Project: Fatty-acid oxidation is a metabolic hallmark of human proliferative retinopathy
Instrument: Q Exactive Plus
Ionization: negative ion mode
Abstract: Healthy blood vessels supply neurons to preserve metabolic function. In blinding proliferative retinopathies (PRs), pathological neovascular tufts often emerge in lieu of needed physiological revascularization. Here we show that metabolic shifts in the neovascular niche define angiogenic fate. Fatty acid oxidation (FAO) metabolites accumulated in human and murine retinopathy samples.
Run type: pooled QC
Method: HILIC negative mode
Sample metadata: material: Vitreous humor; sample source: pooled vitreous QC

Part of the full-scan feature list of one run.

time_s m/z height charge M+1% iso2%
84 321.102 2.8e5 - - -
84 212.092 2.1e5 - - -
84 121.051 1.7e6 - - -
84 224.027 2.4e5 - - -
84 147.030 5.3e5 - - -
84 201.035 4.2e5 - - -
84 225.025 3.0e5 - - -
84 175.036 2.6e5 - - -
85 145.051 2.5e5 - - -
85 143.046 2.1e5 - - -
85 199.038 1.0e6 - - -
85 129.019 4.3e5 - - -
85 265.075 3.1e5 - - -
85 253.093 2.8e5 - - -
85 225.087 2.7e5 - - -
85 83.014 2.5e5 - - -
85 371.139 5.1e5 - - -
85 286.105 1.6e5 - - -
86 146.966 2.8e5 - - -
86 212.061 2.7e5 - - -
86 151.040 7.0e5 1 12 -
86 339.112 7.3e5 1 18 -
87 141.001 2.5e5 - - -
87 83.014 2.5e5 - - -
87 181.018 2.2e5 - - -
88 353.128 6.7e5 - - -
88 163.007 4.9e5 - - -
88 146.966 2.7e5 - - -
88 94.981 2.0e6 - - -
88 137.036 3.7e5 - - -
88 71.014 1.0e6 - - -
88 224.032 3.3e5 - - -
88 285.119 2.4e5 - - -
89 163.054 2.8e5 - - -
89 76.970 1.4e6 - - -
89 251.083 2.1e5 - - -
89 83.014 3.3e5 - - -
89 329.135 2.0e5 - - -
89 239.079 1.6e5 - - -
89 141.001 2.4e5 - - -
